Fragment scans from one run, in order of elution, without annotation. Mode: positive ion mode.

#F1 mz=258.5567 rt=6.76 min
|mass|relative abundance (%)|
|-----|-----|
|149.023|100|
|151.993|13|
|105.031|13|
|150.024|12|
|149.975|12|
|165.974|9|
|121.027|9|
|168.986|7|
|193.014|6|
|167.988|6|
|183.024|6|
|211.024|5|
|220.991|5|
|225.010|5|
|224.009|5|
|239.001|5|
|133.984|5|
|213.000|5|

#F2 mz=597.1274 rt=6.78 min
|mass|relative abundance (%)|
|-----|-----|
|299.061|100|
|281.051|57|
|317.071|34|
|393.048|21|
|300.063|20|
|269.034|18|
|251.024|13|
|282.054|12|
|233.011|9|
|518.197|7|
|375.040|6|
|394.051|4|
|243.055|4|
|207.032|4|
|520.189|4|
|519.206|4|
|287.042|4|
|177.056|4|

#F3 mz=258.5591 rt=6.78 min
|mass|relative abundance (%)|
|-----|-----|
|149.023|100|
|121.027|17|
|150.026|13|
|133.981|11|
|167.988|11|
|165.011|10|
|206.975|10|
|166.977|8|
|186.005|8|
|130.015|8|
|165.970|8|
|150.985|8|
|93.988|7|
|151.020|7|
|155.009|7|
|225.002|7|
|255.018|7|
|148.051|7|

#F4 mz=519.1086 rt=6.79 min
|mass|relative abundance (%)|
|-----|-----|
|315.031|100|
|269.033|90|
|251.024|67|
|233.011|63|
|225.043|57|
|207.033|42|
|149.024|40|
|297.022|39|
|189.023|34|
|333.043|33|
|317.027|29|
|287.044|25|
|243.056|23|
|316.035|23|
|252.025|20|
|299.014|20|
|334.045|19|
|244.055|19|

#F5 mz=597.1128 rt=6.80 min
|mass|relative abundance (%)|
|-----|-----|
|299.055|100|
|281.044|62|
|317.064|28|
|393.039|17|
|300.057|16|
|269.029|14|
|251.017|13|
|233.007|13|
|282.046|8|
|225.039|7|
|149.016|6|
|318.070|6|
|243.047|6|
|375.030|5|
|411.049|5|
|394.043|4|
|283.056|4|
|536.202|3|

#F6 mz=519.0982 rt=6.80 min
|mass|relative abundance (%)|
|-----|-----|
|251.017|100|
|269.026|98|
|297.015|96|
|315.024|91|
|333.031|68|
|225.039|61|
|233.006|61|
|207.029|59|
|189.017|58|
|317.020|57|
|149.020|39|
|243.047|36|
|464.274|24|
|195.011|18|
|184.070|16|
|299.012|16|
|270.032|15|
|287.041|15|

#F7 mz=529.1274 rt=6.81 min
|mass|relative abundance (%)|
|-----|-----|
|325.052|100|
|307.041|81|
|269.028|62|
|251.017|30|
|326.058|27|
|233.005|26|
|225.037|25|
|207.029|18|
|149.021|18|
|287.036|13|
|177.050|13|
|308.045|12|
|243.050|11|
|270.032|10|
|252.018|8|
|315.029|8|
|195.009|6|
|181.013|5|

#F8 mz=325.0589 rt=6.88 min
|mass|relative abundance (%)|
|-----|-----|
|149.023|100|
|207.033|25|
|225.045|18|
|243.055|17|
|195.013|15|
|177.057|14|
|196.984|13|
|133.026|11|
|325.057|11|
|118.124|11|
|222.977|11|
|107.099|10|
|190.046|9|
|164.009|9|
|186.006|9|
|196.014|9|
|197.014|8|
|130.005|8|

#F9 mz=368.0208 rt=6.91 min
|mass|relative abundance (%)|
|-----|-----|
|149.024|100|
|177.053|12|
|150.029|12|
|250.028|10|
|225.009|7|
|105.033|6|
|147.964|5|
|121.027|4|
|105.074|4|
|239.001|4|
|340.064|4|
|151.999|4|
|152.999|3|
|97.093|3|
|241.024|3|
|176.995|3|
|273.085|3|
|152.020|3|

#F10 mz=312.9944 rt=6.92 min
|mass|relative abundance (%)|
|-----|-----|
|149.023|100|
|238.917|16|
|151.013|13|
|195.014|12|
|175.040|12|
|177.058|11|
|97.992|11|
|148.969|11|
|151.033|11|
|191.948|10|
|187.948|10|
|139.017|9|
|176.979|9|
|118.932|9|
|166.931|9|
|225.053|9|
|226.047|9|
|280.034|9|

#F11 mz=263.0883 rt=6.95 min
|mass|relative abundance (%)|
|-----|-----|
|195.014|100|
|149.023|47|
|204.019|35|
|130.011|34|
|186.008|32|
|121.004|31|
|139.017|27|
|167.997|26|
|112.000|25|
|207.033|24|
|177.001|22|
|93.989|19|
|181.016|19|
|189.025|17|
|172.012|16|
|225.044|15|
|222.990|15|
|243.052|13|

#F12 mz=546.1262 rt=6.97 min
|mass|relative abundance (%)|
|-----|-----|
|342.049|100|
|251.020|61|
|324.038|54|
|149.025|46|
|233.009|43|
|269.031|36|
|177.053|28|
|207.035|27|
|225.043|26|
|493.995|20|
|287.046|18|
|243.053|18|
|235.024|18|
|253.032|18|
|297.055|17|
|252.022|16|
|237.004|14|
|223.006|14|

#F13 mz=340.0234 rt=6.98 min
|mass|relative abundance (%)|
|-----|-----|
|149.023|100|
|177.052|19|
|150.024|14|
|195.012|14|
|118.088|11|
|121.029|8|
|204.056|7|
|151.022|6|
|91.056|5|
|204.016|5|
|207.031|5|
|172.015|5|
|252.026|5|
|243.055|5|
|218.037|5|
|130.011|5|
|93.985|5|
|204.969|5|

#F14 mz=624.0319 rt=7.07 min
|mass|relative abundance (%)|
|-----|-----|
|622.028|100|
|540.004|11|
|477.987|4|
|558.014|4|
|393.969|4|
|475.992|3|
|455.985|3|
|624.033|2|
|413.975|2|
|415.969|2|

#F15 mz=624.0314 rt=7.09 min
|mass|relative abundance (%)|
|-----|-----|
|622.029|100|
|540.005|11|
|477.988|6|
|558.015|4|
|393.970|3|
|455.986|3|
|475.994|3|
|331.953|3|
|624.032|2|

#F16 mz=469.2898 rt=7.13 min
|mass|relative abundance (%)|
|-----|-----|
|245.076|100|
|246.080|15|
|414.297|4|
|149.021|3|
|247.083|3|

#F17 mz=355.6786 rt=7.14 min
|mass|relative abundance (%)|
|-----|-----|
|195.010|100|
|149.021|46|
|204.016|46|
|269.033|42|
|186.005|32|
|132.104|30|
|209.027|27|
|105.070|25|
|177.049|25|
|264.045|24|
|336.066|21|
|177.000|20|
|102.994|20|
|307.077|19|
|131.010|18|
|197.010|17|
|344.147|17|
|354.082|17|

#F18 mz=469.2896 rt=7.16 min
|mass|relative abundance (%)|
|-----|-----|
|245.076|100|
|246.079|18|
|247.082|3|
|354.085|3|

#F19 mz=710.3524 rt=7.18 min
|mass|relative abundance (%)|
|-----|-----|
|488.269|100|
|489.265|53|
|110.069|36|
|129.103|35|
|506.275|32|
|185.166|28|
|159.090|26|
|507.280|24|
|364.178|24|
|213.155|22|
|136.078|21|
|217.134|20|
|348.152|18|
|157.095|18|
|209.093|17|
|228.133|17|
|296.085|17|
|213.088|16|

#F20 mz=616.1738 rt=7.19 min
|mass|relative abundance (%)|
|-----|-----|
|616.178|100|
|557.163|32|
|614.179|16|
|149.022|14|
|558.166|10|
|299.017|9|
|366.653|9|
|325.055|8|
|555.159|8|
|236.153|8|
|133.062|8|
|488.254|7|
|379.096|7|
|499.147|7|
|181.036|7|
|369.654|7|
|497.678|7|
|423.657|7|

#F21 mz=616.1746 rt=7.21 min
|mass|relative abundance (%)|
|-----|-----|
|616.173|100|
|557.162|39|
|558.161|11|
|614.180|7|
|149.023|5|
|543.156|5|
|177.057|5|
|498.143|4|
|558.014|4|
|532.134|4|
|582.117|4|
|402.183|4|
|240.775|3|
|274.834|3|
|302.101|3|
|283.067|3|
|393.146|3|
|495.308|3|

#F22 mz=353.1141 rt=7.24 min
|mass|relative abundance (%)|
|-----|-----|
|195.012|100|
|149.021|55|
|186.007|45|
|204.017|39|
|223.039|30|
|139.014|22|
|177.003|21|
|130.008|20|
|121.001|17|
|243.053|15|
|237.055|15|
|167.991|12|
|336.077|10|
|181.009|10|
|130.159|9|
|188.007|9|
|256.937|8|
|155.011|8|

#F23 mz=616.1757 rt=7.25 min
|mass|relative abundance (%)|
|-----|-----|
|616.175|100|
|557.161|47|
|558.166|19|
|498.147|7|
|614.180|5|
|559.165|4|
|555.165|4|
|499.152|3|
|543.140|3|
|149.021|3|
|557.222|2|
|601.152|2|
|598.170|2|
|129.105|2|
|383.653|1|
|467.207|1|
|245.074|1|
|504.241|1|

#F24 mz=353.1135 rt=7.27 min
|mass|relative abundance (%)|
|-----|-----|
|195.012|100|
|149.023|51|
|204.018|32|
|186.007|23|
|207.033|22|
|130.009|21|
|223.042|19|
|269.029|19|
|177.055|18|
|177.003|17|
|209.024|15|
|167.995|14|
|214.034|13|
|237.049|13|
|236.012|13|
|225.052|13|
|233.013|11|
|150.029|11|

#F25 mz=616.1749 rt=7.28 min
|mass|relative abundance (%)|
|-----|-----|
|616.176|100|
|557.162|43|
|558.165|20|
|614.178|10|
|559.171|5|
|498.148|4|
|555.169|3|
|499.151|2|
|543.150|2|
|556.170|1|
|557.043|1|
|498.243|1|
|601.142|1|
|601.152|1|
|506.479|1|
|558.011|1|
|245.078|1|
|137.984|1|

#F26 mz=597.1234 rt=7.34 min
|mass|relative abundance (%)|
|-----|-----|
|299.058|100|
|281.050|45|
|317.069|27|
|269.030|18|
|233.012|14|
|251.028|13|
|300.059|13|
|149.022|12|
|393.048|12|
|225.041|12|
|282.051|11|
|411.061|8|
|189.027|7|
|191.053|7|
|299.124|7|
|408.924|7|
|280.961|6|
|205.012|6|

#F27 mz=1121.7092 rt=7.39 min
|mass|relative abundance (%)|
|-----|-----|
|326.169|100|
|136.076|80|
|120.080|73|
|204.133|64|
|794.404|62|
|183.149|59|
|314.116|58|
|244.092|55|
|129.101|54|
|315.129|53|
|454.229|52|
|907.486|45|
|631.338|40|
|525.265|37|
|284.196|36|
|211.143|35|
|1020.567|33|
|426.267|32|

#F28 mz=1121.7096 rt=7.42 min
|mass|relative abundance (%)|
|-----|-----|
|326.171|100|
|120.081|92|
|794.401|83|
|204.134|78|
|136.074|69|
|315.129|68|
|314.117|63|
|907.487|56|
|631.338|56|
|454.229|54|
|129.102|53|
|183.149|49|
|244.093|48|
|1020.570|47|
|525.265|47|
|741.319|40|
|1091.605|39|
|429.180|36|

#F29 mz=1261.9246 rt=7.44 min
|mass|relative abundance (%)|
|-----|-----|
|326.170|100|
|794.400|73|
|204.133|64|
|314.117|63|
|120.080|56|
|129.102|55|
|454.228|53|
|315.127|50|
|525.267|47|
|907.487|43|
|795.410|42|
|631.340|42|
|1091.604|41|
|1020.571|40|
|429.177|40|
|244.091|39|
|183.149|38|
|388.257|37|

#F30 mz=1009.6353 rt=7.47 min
|mass|relative abundance (%)|
|-----|-----|
|120.080|100|
|136.075|78|
|326.170|68|
|129.102|67|
|315.128|61|
|183.148|59|
|244.091|56|
|794.403|51|
|907.488|48|
|204.133|44|
|284.198|39|
|314.117|33|
|795.405|31|
|428.210|31|
|242.149|28|
|217.063|28|
|454.230|28|
|185.128|26|

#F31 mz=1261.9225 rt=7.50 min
|mass|relative abundance (%)|
|-----|-----|
|326.169|100|
|794.400|73|
|204.133|68|
|314.117|52|
|454.229|49|
|315.126|47|
|136.075|44|
|1091.607|40|
|795.402|39|
|741.318|38|
|120.081|36|
|129.101|33|
|907.487|33|
|183.150|33|
|1021.576|32|
|429.177|32|
|1020.573|32|
|631.334|32|

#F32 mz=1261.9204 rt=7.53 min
|mass|relative abundance (%)|
|-----|-----|
|326.168|100|
|204.134|65|
|454.230|56|
|631.335|56|
|794.402|54|
|1020.569|44|
|314.115|42|
|183.149|40|
|136.075|40|
|315.124|39|
|907.485|36|
|120.081|35|
|244.090|34|
|741.322|34|
|249.122|31|
|429.178|30|
|557.238|29|
|388.256|28|

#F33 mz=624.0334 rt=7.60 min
|mass|relative abundance (%)|
|-----|-----|
|622.029|100|
|540.005|13|
|477.988|6|
|558.015|4|
|475.992|4|
|393.970|3|
|455.986|3|
|624.031|3|
|331.952|2|
|413.976|2|

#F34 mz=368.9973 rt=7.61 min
|mass|relative abundance (%)|
|-----|-----|
|149.023|100|
|252.932|22|
|325.073|18|
|280.981|17|
|187.005|17|
|171.939|16|
|168.175|16|
|177.051|16|
|314.953|16|
|136.060|15|
|187.147|15|
|239.070|15|
|262.867|15|
|326.993|15|
|151.150|14|
|159.116|14|
|355.951|14|
|150.025|14|

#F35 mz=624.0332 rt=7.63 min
|mass|relative abundance (%)|
|-----|-----|
|622.029|100|
|540.005|13|
|477.987|6|
|558.016|5|
|475.993|3|
|393.970|3|
|413.975|3|
|455.987|3|
|415.970|2|
|624.032|2|

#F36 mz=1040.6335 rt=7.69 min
|mass|relative abundance (%)|
|-----|-----|
|120.080|100|
|129.102|57|
|362.133|57|
|235.107|50|
|919.987|45|
|233.094|40|
|919.488|40|
|215.085|37|
|243.135|33|
|344.125|31|
|363.146|30|
|364.147|30|
|217.080|30|
|213.084|29|
|791.908|29|
|200.102|28|
|475.217|27|
|473.220|26|

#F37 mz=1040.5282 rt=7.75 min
|mass|relative abundance (%)|
|-----|-----|
|120.080|100|
|362.135|78|
|129.103|66|
|344.128|59|
|473.220|56|
|883.949|52|
|136.075|51|
|476.222|49|
|104.051|48|
|364.146|47|
|235.102|47|
|247.147|46|
|205.099|45|
|243.133|44|
|875.449|42|
|389.219|41|
|233.097|40|
|475.229|39|

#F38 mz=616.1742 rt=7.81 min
|mass|relative abundance (%)|
|-----|-----|
|616.174|100|
|557.160|59|
|614.175|12|
|558.166|12|
|559.172|7|
|455.980|7|
|276.953|7|
|211.064|6|
|116.020|6|
|385.938|6|
|437.191|6|
|201.961|6|
|437.354|6|
|279.051|6|
|556.158|6|
|300.959|5|
|199.109|5|
|201.137|5|

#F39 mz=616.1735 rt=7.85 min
|mass|relative abundance (%)|
|-----|-----|
|616.175|100|
|557.160|68|
|558.168|20|
|498.156|11|
|340.409|10|
|614.183|10|
|607.387|9|
|255.106|8|
|532.960|8|
|161.113|8|
|531.364|8|
|238.149|7|
|551.954|7|
|156.972|7|
|163.003|7|
|385.013|7|
|583.677|7|
|333.208|7|

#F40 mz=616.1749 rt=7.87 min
|mass|relative abundance (%)|
|-----|-----|
|616.173|100|
|557.163|40|
|558.164|26|
|614.169|7|
|540.007|6|
|499.161|6|
|426.214|6|
|456.192|5|
|225.225|5|
|187.095|5|
|101.061|5|
|224.932|5|
|383.817|5|
|251.131|5|
|306.979|5|
|164.912|5|
|379.836|5|
|489.988|5|

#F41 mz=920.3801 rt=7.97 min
|mass|relative abundance (%)|
|-----|-----|
|129.102|100|
|120.081|90|
|159.091|46|
|110.071|27|
|229.122|26|
|136.075|26|
|244.091|26|
|315.123|26|
|327.169|23|
|198.129|21|
|275.205|20|
|171.114|20|
|130.104|19|
|103.057|19|
|230.115|19|
|213.166|19|
|201.122|19|
|383.191|19|

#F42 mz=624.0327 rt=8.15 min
|mass|relative abundance (%)|
|-----|-----|
|622.029|100|
|540.005|11|
|477.988|5|
|475.992|3|
|558.015|3|
|455.986|3|
|393.969|3|
|624.031|2|

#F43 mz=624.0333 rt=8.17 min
|mass|relative abundance (%)|
|-----|-----|
|622.029|100|
|540.005|10|
|477.987|5|
|558.015|3|
|393.970|3|
|455.986|2|
|475.992|2|
|624.033|2|

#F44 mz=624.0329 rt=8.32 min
|mass|relative abundance (%)|
|-----|-----|
|622.028|100|
|540.005|12|
|477.988|5|
|558.014|5|
|393.969|3|
|455.986|3|
|475.993|3|
|413.977|3|
|624.032|2|
|331.952|2|
|541.006|2|
|415.972|2|

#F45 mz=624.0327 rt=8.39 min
|mass|relative abundance (%)|
|-----|-----|
|622.029|100|
|540.004|12|
|477.987|5|
|475.992|4|
|558.014|4|
|393.969|4|
|455.987|3|
|624.031|3|
|413.975|2|
|415.971|2|

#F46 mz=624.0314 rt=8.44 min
|mass|relative abundance (%)|
|-----|-----|
|622.029|100|
|540.004|13|
|477.988|5|
|558.014|4|
|455.987|3|
|475.993|3|
|393.970|3|
|413.976|2|
|624.033|2|

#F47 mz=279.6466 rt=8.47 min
|mass|relative abundance (%)|
|-----|-----|
|184.073|100|
|125.000|50|
|104.106|41|
|136.931|37|
|192.955|33|
|112.990|30|
|162.946|27|
|180.955|23|
|210.970|20|
|156.888|19|
|198.966|18|
|118.920|16|
|139.032|16|
|172.950|15|
|163.017|15|
|163.946|12|
|149.017|10|
|109.103|10|

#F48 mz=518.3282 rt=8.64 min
|mass|relative abundance (%)|
|-----|-----|
|459.254|100|
|184.076|38|
|104.108|34|
|460.257|24|
|313.278|23|
|146.984|22|
|518.327|15|
|125.001|6|
|314.281|5|
|461.262|5|
|478.336|4|
|415.228|2|
|502.335|2|
|337.279|2|

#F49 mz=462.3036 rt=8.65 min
|mass|relative abundance (%)|
|-----|-----|
|290.287|100|
|308.297|38|
|309.301|24|
|462.303|19|
|291.290|16|
|155.011|13|
|388.264|13|
|95.084|10|
|178.161|8|
|149.139|8|
|109.103|8|
|444.298|8|
|135.118|8|
|173.022|8|
|292.299|6|
|198.090|6|
|124.115|6|
|96.009|5|

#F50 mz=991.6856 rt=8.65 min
|mass|relative abundance (%)|
|-----|-----|
|496.347|100|
|497.349|25|
|184.076|20|
|991.685|13|
|104.108|10|
|498.351|4|
|478.334|4|

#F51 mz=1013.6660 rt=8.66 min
|mass|relative abundance (%)|
|-----|-----|
|518.328|100|
|459.253|29|
|104.108|25|
|519.331|23|
|1013.666|15|
|496.346|10|
|520.338|7|
|460.259|6|
|184.075|4|
|105.112|3|
|510.364|3|
|515.316|2|

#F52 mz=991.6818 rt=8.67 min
|mass|relative abundance (%)|
|-----|-----|
|496.345|100|
|184.075|23|
|497.347|23|
|104.108|12|
|991.680|8|
|478.333|4|
|498.348|3|

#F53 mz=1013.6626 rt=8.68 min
|mass|relative abundance (%)|
|-----|-----|
|518.326|100|
|459.252|34|
|104.108|30|
|519.329|26|
|1013.660|14|
|496.343|10|
|460.255|8|
|520.337|6|
|184.075|3|
|518.396|2|
|510.360|2|

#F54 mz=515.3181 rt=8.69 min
|mass|relative abundance (%)|
|-----|-----|
|459.252|100|
|104.108|29|
|313.276|20|
|146.983|14|
|478.333|9|
|460.255|6|
|184.075|4|
|162.947|4|
|314.279|3|
|515.318|3|
|180.957|3|
|415.222|3|
|485.781|3|
|198.970|3|
|240.100|2|
|486.277|2|

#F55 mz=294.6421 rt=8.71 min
|mass|relative abundance (%)|
|-----|-----|
|256.002|100|
|237.991|91|
|196.928|47|
|184.071|28|
|214.940|27|
|252.951|24|
|166.061|23|
|274.008|23|
|199.935|22|
|117.960|22|
|125.000|21|
|102.091|21|
|149.018|20|
|188.925|19|
|139.014|19|
|165.027|19|
|162.945|19|
|213.945|19|

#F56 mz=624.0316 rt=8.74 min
|mass|relative abundance (%)|
|-----|-----|
|622.029|100|
|540.005|13|
|477.988|6|
|558.014|4|
|393.969|4|
|455.985|3|
|475.992|3|
|331.953|2|
|624.032|2|
|413.975|2|

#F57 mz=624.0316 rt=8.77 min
|mass|relative abundance (%)|
|-----|-----|
|622.029|100|
|540.005|12|
|477.989|5|
|558.014|4|
|475.992|4|
|393.969|3|
|624.030|3|
|455.986|3|
|331.952|2|
|415.971|2|

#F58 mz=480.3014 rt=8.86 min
|mass|relative abundance (%)|
|-----|-----|
|339.284|100|
|340.287|19|
|308.289|14|
|155.006|5|
|265.247|4|
|98.983|4|
|309.292|3|
|109.099|3|
|104.104|3|
|184.069|3|
|216.059|3|
|341.290|3|
|135.115|3|
|149.129|2|

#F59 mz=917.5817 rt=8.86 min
|mass|relative abundance (%)|
|-----|-----|
|339.282|100|
|480.299|69|
|438.289|67|
|481.303|27|
|340.287|27|
|462.287|24|
|266.278|23|
|439.292|13|
|284.290|12|
|420.280|11|
|308.290|8|
|265.246|8|
|419.247|7|
|120.080|7|
|339.335|7|
|129.099|6|
|440.288|6|
|267.281|6|

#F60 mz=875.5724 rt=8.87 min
|mass|relative abundance (%)|
|-----|-----|
|438.291|100|
|266.280|32|
|439.295|28|
|284.289|16|
|420.281|14|
|129.099|9|
|421.280|9|
|522.344|8|
|159.090|8|
|440.294|7|
|184.070|7|
|803.626|7|
|155.009|7|
|267.285|7|
|339.282|6|
|142.024|6|
|496.331|6|
|364.257|6|

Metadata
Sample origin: Homo sapiens
Acquired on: maXis
Preparation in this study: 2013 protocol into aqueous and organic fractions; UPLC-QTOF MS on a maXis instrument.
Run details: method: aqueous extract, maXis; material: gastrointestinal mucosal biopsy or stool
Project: Human dataset
Keywords: Human, Gastrointestinal tract
Accession: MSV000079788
